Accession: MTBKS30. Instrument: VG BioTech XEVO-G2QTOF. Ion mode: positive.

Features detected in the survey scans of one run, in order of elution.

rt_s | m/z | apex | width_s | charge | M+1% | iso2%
176 | 470.194 | 1.1e2 | 9 | - | - | -
177 | 376.489 | 3.4e2 | 14 | - | - | -
177 | 128.951 | 3.0e2 | 21 | - | - | -
177 | 651.229 | 2.3e2 | 9 | - | - | -
177 | 664.231 | 1.7e2 | 8 | - | - | -
177 | 545.227 | 1.4e2 | 11 | - | - | -
178 | 441.680 | 5.1e2 | 7 | - | - | -
178 | 660.278 | 4.3e2 | 7 | - | - | -
178 | 347.172 | 2.7e2 | 4 | - | - | -
178 | 545.220 | 2.0e2 | 9 | - | - | -
178 | 318.136 | 1.9e2 | 13 | - | - | -
178 | 551.236 | 1.7e2 | 16 | - | - | -
178 | 484.203 | 1.6e2 | 14 | - | - | -
178 | 111.042 | 1.5e2 | 16 | - | - | -
179 | 503.264 | 4.3e2 | 6 | - | - | -
179 | 455.176 | 4.1e2 | 11 | - | - | -
179 | 387.168 | 2.5e2 | 6 | - | - | -
179 | 520.179 | 1.9e2 | 9 | - | - | -
179 | 494.179 | 1.1e2 | 8 | - | - | -
180 | 424.159 | 2.6e2 | 12 | - | - | -
180 | 840.321 | 2.6e2 | 9 | - | - | -
180 | 616.716 | 2.4e2 | 22 | - | - | -
180 | 371.152 | 2.3e2 | 7 | - | - | -
180 | 376.821 | 2.2e2 | 8 | - | - | -
180 | 257.143 | 1.9e2 | 12 | - | - | -
180 | 111.020 | 1.9e2 | 35 | - | - | -
182 | 605.204 | 3.7e2 | 12 | - | - | -
182 | 138.055 | 3.1e2 | 5 | - | - | -
182 | 433.160 | 2.2e2 | 10 | - | - | -
183 | 265.637 | 5.2e2 | 7 | - | - | -
183 | 153.126 | 3.8e2 | 11 | - | - | -
183 | 359.677 | 2.3e2 | 22 | - | - | -
183 | 389.167 | 2.1e2 | 12 | - | - | -
183 | 854.325 | 2.0e2 | 13 | - | - | -
184 | 488.210 | 2.8e2 | 10 | - | - | -
184 | 707.164 | 2.7e2 | 8 | - | - | -
186 | 401.157 | 3.3e2 | 5 | - | - | -
186 | 550.713 | 2.3e2 | 23 | - | - | -
187 | 469.223 | 1.5e2 | 11 | - | - | -
187 | 325.092 | 1.4e2 | 12 | - | - | -
189 | 609.211 | 4.5e2 | 8 | - | - | -
189 | 147.044 | 4.5e2 | 5 | - | - | -
189 | 481.690 | 2.9e2 | 9 | - | - | -
189 | 550.731 | 2.8e2 | 28 | - | - | -
189 | 549.698 | 1.3e2 | 13 | - | - | -
191 | 616.706 | 3.2e2 | 14 | - | - | -
191 | 582.259 | 3.1e2 | 9 | - | - | -
191 | 503.195 | 1.7e2 | 15 | - | - | -
191 | 647.229 | 1.6e2 | 22 | - | - | -
191 | 441.668 | 1.6e2 | 11 | - | - | -
192 | 659.202 | 5.0e2 | 5 | - | - | -
192 | 361.188 | 3.8e2 | 14 | - | - | -
192 | 332.162 | 3.4e2 | 8 | - | - | -
192 | 634.230 | 2.8e2 | 11 | - | - | -
192 | 131.085 | 2.8e2 | 4 | - | - | -
192 | 543.719 | 2.2e2 | 16 | - | - | -
192 | 471.178 | 1.8e2 | 5 | - | - | -
192 | 614.241 | 1.5e2 | 5 | - | - | -
192 | 442.170 | 1.5e2 | 14 | - | - | -
192 | 130.049 | 1.3e2 | 11 | - | - | -
193 | 127.075 | 4.4e2 | 6 | - | - | -
193 | 684.247 | 2.3e2 | 16 | - | - | -
193 | 128.950 | 2.2e2 | 8 | - | - | -
193 | 540.208 | 2.1e2 | 9 | - | - | -
193 | 491.191 | 2.1e2 | 17 | - | - | -
194 | 550.211 | 3.1e2 | 12 | - | - | -
194 | 535.721 | 2.1e2 | 9 | - | - | -
194 | 566.220 | 2.0e2 | 20 | - | - | -
194 | 552.228 | 1.4e2 | 16 | - | - | -
195 | 264.125 | 4.8e2 | 19 | - | - | -
195 | 425.659 | 4.2e2 | 7 | - | - | -
195 | 618.236 | 2.8e2 | 10 | - | - | -
195 | 549.716 | 2.0e2 | 13 | - | - | -
195 | 97.029 | 1.7e2 | 19 | - | - | -
198 | 501.242 | 4.5e2 | 9 | - | - | -
198 | 456.175 | 4.3e2 | 16 | - | - | -
198 | 153.127 | 4.1e2 | 5 | - | - | -
198 | 440.177 | 3.8e2 | 20 | - | - | -
198 | 490.171 | 3.4e2 | 14 | - | - | -
198 | 148.060 | 1.1e2 | 12 | - | - | -
199 | 449.177 | 4.9e2 | 6 | - | - | -
199 | 206.076 | 1.9e2 | 10 | - | - | -
199 | 163.110 | 1.4e2 | 9 | - | - | -
199 | 551.725 | 1.2e2 | 8 | - | - | -
200 | 442.093 | 5.2e2 | 4 | - | - | -
200 | 197.115 | 5.0e2 | 5 | - | - | -
200 | 694.222 | 3.1e2 | 9 | - | - | -
200 | 550.225 | 2.3e2 | 8 | - | - | -
200 | 154.988 | 1.6e2 | 7 | - | - | -
201 | 265.157 | 5.3e2 | 12 | - | - | -
201 | 551.218 | 4.3e2 | 6 | - | - | -
201 | 217.158 | 3.2e2 | 11 | - | - | -
201 | 549.707 | 3.0e2 | 11 | - | - | -
201 | 131.084 | 2.8e2 | 5 | - | - | -
201 | 631.226 | 2.2e2 | 11 | - | - | -
202 | 616.212 | 3.3e2 | 10 | - | - | -
202 | 334.171 | 1.7e2 | 4 | - | - | -
202 | 581.233 | 1.2e2 | 8 | - | - | -
203 | 616.228 | 2.7e2 | 14 | - | - | -
203 | 186.957 | 1.6e2 | 14 | - | - | -
